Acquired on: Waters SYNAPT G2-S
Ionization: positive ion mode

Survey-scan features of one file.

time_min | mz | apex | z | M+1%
0.16 | 538.2922 | 3.1e2 | - | -
0.16 | 362.8663 | 2.7e2 | - | -
0.16 | 307.1037 | 2.6e2 | - | -
0.16 | 129.9792 | 1.7e2 | - | -
0.17 | 595.3801 | 3.0e2 | - | -
0.17 | 338.2378 | 3.0e2 | - | -
0.17 | 194.0056 | 2.4e2 | - | -
0.17 | 154.9413 | 2.4e2 | - | -
0.17 | 203.1432 | 1.9e2 | - | -
0.21 | 265.1376 | 3.3e2 | - | -
0.21 | 140.0820 | 2.5e2 | - | -
0.21 | 150.0141 | 2.3e2 | - | -
0.23 | 233.0769 | 9.8e2 | - | -
0.23 | 173.0794 | 5.5e2 | - | -
0.23 | 224.9565 | 2.6e2 | - | -
0.23 | 216.1280 | 2.6e2 | - | -
0.24 | 205.1580 | 3.5e2 | - | -
0.24 | 169.0213 | 2.6e2 | - | -
0.24 | 430.9093 | 1.5e2 | - | -
0.26 | 621.4898 | 5.7e2 | - | -
0.26 | 362.1921 | 3.8e2 | - | -
0.26 | 130.9821 | 2.4e2 | - | -
0.26 | 185.1150 | 2.2e2 | - | -
0.31 | 533.1670 | 1.1e3 | - | -
0.33 | 378.1690 | 1.8e3 | - | -
0.36 | 483.8344 | 4.6e3 | - | -
0.36 | 483.9686 | 4.2e3 | - | -
0.36 | 484.4519 | 2.9e3 | 3 | 86
0.36 | 589.1251 | 2.2e3 | - | -
0.36 | 504.1648 | 2.1e3 | - | -
0.36 | 653.0994 | 1.9e3 | - | -
0.36 | 484.5672 | 1.5e3 | - | -
0.36 | 303.0967 | 1.4e3 | - | -
0.36 | 413.1107 | 1.4e3 | - | -
0.36 | 657.0582 | 1.3e3 | - | -
0.36 | 505.5078 | 1.2e3 | - | -
0.38 | 483.1909 | 1.3e7 | 1 | 36
0.38 | 505.1726 | 3.5e6 | 1 | 30
0.38 | 437.1854 | 5.7e5 | 1 | 26
0.38 | 347.1386 | 1.5e5 | 1 | 20
0.38 | 521.1465 | 1.5e5 | 1 | 29
0.38 | 465.1800 | 9.6e4 | 1 | 29
0.38 | 315.1927 | 8.5e4 | 1 | 18
0.38 | 375.1332 | 5.6e4 | 1 | 21
0.38 | 497.1696 | 3.8e4 | 1 | 31
0.38 | 527.1542 | 3.7e4 | 1 | 30
0.38 | 447.0633 | 3.4e4 | 1 | 24
0.38 | 484.1580 | 2.9e4 | 1 | 31
0.38 | 431.0908 | 2.3e4 | 1 | 26
0.38 | 484.0716 | 2.2e4 | 1 | 14
0.38 | 484.2303 | 2.1e4 | 1 | 16
0.38 | 519.1516 | 2.1e4 | 1 | 31
0.38 | 315.1376 | 1.7e4 | 1 | 28
0.38 | 165.0699 | 1.6e4 | - | -
0.38 | 483.4943 | 1.6e4 | 1 | 21
0.38 | 391.1281 | 1.5e4 | 1 | 31
0.38 | 481.1748 | 1.3e4 | 1 | 48
0.38 | 537.1097 | 1.3e4 | 1 | 34
0.38 | 573.0865 | 1.3e4 | 1 | 34
0.38 | 255.1126 | 1.3e4 | 1 | 15
0.38 | 483.7091 | 1.1e4 | 3 | 61
0.38 | 484.2524 | 1.1e4 | 1 | 26
0.38 | 1009.3367 | 1.1e4 | 1 | 62
0.38 | 751.2417 | 1.0e4 | 2 | 84
0.38 | 419.1743 | 1.0e4 | 1 | 34
0.38 | 502.1639 | 1.0e4 | 2 | 68
0.38 | 743.2551 | 9.8e3 | 2 | 94
0.38 | 483.5407 | 9.2e3 | 3 | 74
0.38 | 329.1275 | 9.0e3 | 1 | 32
0.38 | 1055.2698 | 9.0e3 | 1 | 72
0.38 | 484.0935 | 8.6e3 | 1 | 46
0.38 | 415.1191 | 7.8e3 | 1 | 28
0.38 | 414.1180 | 7.7e3 | - | -
0.38 | 567.1425 | 7.5e3 | 1 | 36
0.38 | 483.7427 | 7.2e3 | 1 | 37
0.38 | 1019.2931 | 7.1e3 | 1 | 64
0.38 | 405.1438 | 7.1e3 | 1 | 28
0.38 | 483.7704 | 6.3e3 | - | -
0.38 | 489.1993 | 6.3e3 | 1 | 33
0.38 | 178.0775 | 5.4e3 | - | -
0.38 | 91.0543 | 5.4e3 | - | -
0.38 | 373.1177 | 5.3e3 | - | -
0.38 | 211.0751 | 5.3e3 | - | -
0.38 | 346.1297 | 5.1e3 | - | -
0.38 | 595.0691 | 5.0e3 | 1 | 41
0.38 | 181.1013 | 4.8e3 | - | -
0.38 | 929.2454 | 4.7e3 | 1 | 63
0.38 | 483.6652 | 4.6e3 | 3 | 97
0.38 | 625.1217 | 4.6e3 | 1 | 36
0.38 | 436.0995 | 4.5e3 | - | -
0.38 | 484.4668 | 4.4e3 | - | -
0.38 | 332.1639 | 4.4e3 | 1 | 36
0.38 | 277.1802 | 4.4e3 | - | -
0.38 | 224.0826 | 4.2e3 | - | -
0.38 | 291.1951 | 4.2e3 | - | -
0.38 | 605.0969 | 4.1e3 | 1 | 40
0.38 | 485.0853 | 4.1e3 | - | -
0.38 | 484.0355 | 4.0e3 | 3 | 73
0.38 | 374.1234 | 3.9e3 | - | -
0.38 | 107.0491 | 3.6e3 | - | -
